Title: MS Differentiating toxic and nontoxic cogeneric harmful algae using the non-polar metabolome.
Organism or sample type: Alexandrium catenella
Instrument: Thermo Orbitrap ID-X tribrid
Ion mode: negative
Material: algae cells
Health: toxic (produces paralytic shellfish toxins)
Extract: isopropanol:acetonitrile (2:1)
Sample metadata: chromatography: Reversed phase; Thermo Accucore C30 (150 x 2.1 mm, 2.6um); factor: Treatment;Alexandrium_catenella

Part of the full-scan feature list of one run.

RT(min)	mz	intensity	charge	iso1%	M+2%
6.92	1415.025	9.0e4	1	103	-
6.93	345.104	4.1e5	-	-	-
6.93	853.693	3.6e5	1	62	20
6.93	728.641	2.6e5	1	41	-
6.93	1059.820	1.7e5	1	67	-
6.93	1278.845	1.3e5	1	94	-
6.93	905.724	1.1e5	1	76	-
6.93	915.730	1.1e5	-	-	-
6.93	509.495	9.5e4	-	-	-
6.93	754.657	9.3e4	-	-	-
6.93	1246.909	9.0e4	1	66	-
6.94	1692.426	3.8e5	1	84	87
6.94	1691.423	2.0e5	-	-	-
6.94	405.071	1.7e5	-	-	-
6.94	919.640	1.1e5	1	74	-
6.94	1226.844	9.2e4	1	106	-
6.95	1304.860	2.4e5	1	87	40
6.95	1435.854	1.8e5	1	86	41
6.95	1190.865	1.7e5	-	-	-
6.95	1051.804	1.7e5	-	-	-
6.95	869.559	1.4e5	-	-	-
6.95	1031.744	9.7e4	-	-	-
6.95	927.694	3.3e5	1	77	26
6.95	495.479	1.6e5	-	-	-
6.96	984.543	1.5e5	-	-	-
6.96	593.082	1.4e5	-	-	-
6.96	1012.574	1.4e5	-	-	-
6.96	943.681	1.2e5	1	76	-
6.96	300.102	9.3e4	-	-	-
6.97	884.720	3.5e5	1	56	-
6.97	1314.993	1.2e5	1	104	36
6.98	383.014	1.2e5	-	-	-
6.98	956.739	9.3e4	-	-	-
6.99	248.961	2.4e5	-	-	-
6.99	1431.949	1.4e5	1	90	45
6.99	1003.746	1.3e5	1	70	-
6.99	479.091	1.3e5	-	-	-
6.99	1135.768	9.5e4	1	70	-
6.99	979.725	9.2e4	1	88	-
7.00	767.599	2.8e5	1	55	-
7.00	1073.836	2.1e5	1	71	36
7.00	308.998	1.6e5	-	-	-
7.00	889.714	1.1e5	1	50	-
7.00	1087.852	9.2e4	-	-	-
7.01	1537.901	2.5e5	1	95	54
7.01	1765.443	1.9e5	1	149	-
7.01	1052.807	1.5e5	-	-	-
7.01	944.736	1.2e5	1	70	-
7.01	1029.762	1.0e5	1	77	-
7.01	300.098	9.0e4	-	-	-
7.02	993.762	3.6e5	1	69	22
7.02	919.667	2.7e5	1	65	23
7.02	1054.785	2.0e5	1	71	80
7.02	967.746	1.6e5	1	60	-
7.02	940.738	1.0e5	1	71	-
7.02	417.017	1.0e5	-	-	-
7.03	1121.750	1.8e5	1	83	-
7.03	665.620	1.7e5	1	51	-
7.04	748.403	2.9e5	1	32	-
7.04	981.741	1.6e5	1	77	-
7.05	1185.784	3.5e5	1	79	40
7.05	945.683	3.5e5	1	65	23
7.05	1244.950	1.3e5	1	79	-
7.05	1211.799	9.8e4	1	51	-
7.06	1147.765	4.8e5	1	87	39
7.06	1379.896	4.2e5	1	99	45
7.06	975.751	2.2e5	1	77	18
7.06	1437.869	1.1e5	1	115	-
7.06	1696.151	1.1e5	1	121	56
7.06	949.736	9.2e4	1	68	-
7.07	1839.461	1.4e5	1	152	-
7.08	1231.841	3.3e5	1	81	39
7.08	1197.899	9.5e4	1	82	-
7.08	831.636	2.2e5	1	61	-
7.08	953.731	1.7e5	1	75	-
7.08	1215.888	1.4e5	1	83	-
7.08	954.754	1.3e5	1	78	-
7.08	1111.768	9.7e4	1	71	-
7.08	1173.782	9.6e4	1	112	-
7.08	1273.813	9.4e4	1	92	-
7.09	1259.851	1.8e5	1	88	-
7.09	1443.055	9.2e4	1	68	-
7.10	1596.119	4.5e5	1	107	50
7.10	979.746	3.2e5	1	58	19
7.10	958.751	3.0e5	1	63	31
7.10	1290.935	1.8e5	1	61	40
7.11	479.091	1.7e5	-	-	-
7.11	1137.784	9.9e4	-	-	-
7.12	713.574	5.5e5	1	45	-
7.12	609.594	3.6e5	1	41	-
7.12	933.756	1.2e5	1	69	-
7.13	983.539	2.1e5	-	-	-
7.13	1011.571	1.8e5	1	59	-
7.13	1107.788	1.8e5	-	-	-
7.13	1343.024	1.3e5	1	105	49
7.14	1914.481	2.2e5	1	120	-
7.14	907.725	1.6e5	1	42	-
7.14	1060.804	1.3e5	1	70	-
7.14	1913.480	1.0e5	-	-	-
7.15	1037.780	3.4e5	1	82	24
7.17	437.043	9.7e4	-	-	-
7.18	913.657	2.6e5	1	66	-
7.18	180.973	1.9e5	-	-	-
7.18	257.052	1.3e5	-	-	-
7.20	955.725	3.2e5	1	67	-
7.20	259.002	1.2e5	-	-	-
7.20	1381.912	1.8e5	1	92	43
7.20	174.956	1.2e5	-	-	-
7.21	1007.756	4.4e5	1	69	20
7.21	1159.820	1.0e5	1	55	-
7.22	593.082	1.3e5	-	-	-
7.22	971.712	9.7e4	1	66	-
7.23	922.402	3.4e5	1	47	-
7.23	158.975	2.6e5	-	-	-
7.23	1041.720	1.3e5	1	73	-
7.24	1465.900	3.2e5	1	90	45
7.24	958.751	1.6e5	1	79	-
7.24	1431.929	1.1e5	1	103	-
7.25	983.540	4.0e5	1	76	-
7.25	844.595	3.8e5	1	48	-
7.25	765.483	3.6e5	-	-	-
7.25	1011.571	2.5e5	-	-	-
7.25	816.564	2.0e5	-	-	-
7.27	1624.150	4.5e5	1	95	55
7.27	1386.944	1.0e5	1	58	-
7.29	1433.944	3.8e5	1	89	43
7.33	1139.799	2.0e5	1	85	40
7.33	776.434	1.3e5	-	-	-
7.33	1460.022	1.1e5	1	67	-
7.33	1067.736	1.1e5	1	78	-
7.33	1607.136	1.2e5	1	104	50
7.34	1062.820	4.0e5	1	78	24
7.34	1371.055	1.5e5	1	92	45
7.35	982.744	2.6e5	-	-	-
7.35	941.688	9.8e4	1	78	-
7.36	248.961	4.4e5	-	-	-
7.36	1007.757	1.4e5	-	-	-
7.37	1409.944	1.8e5	1	96	51
7.37	1619.135	1.1e5	1	126	-
7.37	351.008	9.0e4	-	-	-
7.38	1570.077	1.9e5	1	85	47
7.38	935.756	1.6e5	1	56	-
7.38	316.948	1.1e5	-	-	-
7.39	1039.796	1.4e5	1	70	-
7.41	1213.867	2.4e5	1	90	35
7.41	1187.851	1.4e5	1	94	66
7.41	1688.118	1.1e5	1	105	55
7.41	1553.963	1.0e5	1	93	49
7.42	1449.103	1.5e5	1	112	-
7.43	1570.983	9.2e4	-	-	-
7.44	231.932	2.1e5	-	-	-
7.46	967.704	2.8e5	1	69	22
7.46	1588.085	1.8e5	1	110	64
7.46	1552.010	1.4e5	-	-	-
7.48	1474.038	9.7e4	1	92	-
7.49	1411.959	3.3e5	1	97	56
7.49	1453.932	3.0e5	1	89	39
7.49	1569.980	9.6e4	-	-	-
7.51	983.540	9.0e4	1	72	-
7.52	880.741	1.1e5	1	65	-
7.54	1488.054	2.2e5	1	91	56
7.54	158.975	1.5e5	-	-	-
7.54	1635.167	1.4e5	1	98	53
7.54	950.433	1.3e5	1	64	-
7.58	1598.108	1.2e5	1	95	49
7.62	1399.966	1.1e5	1	82	51
7.63	1477.134	1.3e5	1	100	65
7.63	593.082	1.1e5	-	-	-
7.64	1435.993	1.4e5	1	93	48
7.65	995.735	1.9e5	1	81	30
7.65	969.720	1.3e5	1	78	-
7.70	1616.116	4.4e5	1	94	44
7.71	1502.069	1.6e5	1	96	61
7.73	844.595	1.7e5	-	-	-
7.75	383.014	9.2e4	-	-	-
7.76	995.735	2.7e5	1	84	31
7.77	1021.751	2.0e5	1	71	29
7.80	1516.086	1.1e5	1	97	52
7.85	1427.998	3.1e5	1	103	42
7.91	921.719	4.1e5	1	57	20
7.92	895.704	1.3e5	1	56	-
7.94	844.595	1.1e5	-	-	-
7.95	437.043	1.2e5	-	-	-
7.99	218.989	1.0e5	-	-	-
8.01	1390.007	1.3e5	1	91	-
8.02	158.975	9.1e4	-	-	-
8.04	401.005	9.0e4	-	-	-
8.07	1227.861	1.7e5	1	99	40
8.09	241.011	1.1e5	-	-	-
8.11	1456.029	2.9e5	1	84	43
8.11	351.008	9.0e4	-	-	-
8.12	226.995	1.3e5	-	-	-
8.14	387.026	1.4e5	-	-	-
8.15	363.024	9.3e4	-	-	-
8.17	1075.798	1.4e5	1	80	-
8.18	351.008	9.8e4	-	-	-
8.19	316.948	2.6e5	-	-	-
8.19	174.956	1.4e5	-	-	-
8.19	473.005	1.3e5	-	-	-
8.20	519.027	1.4e5	-	-	-
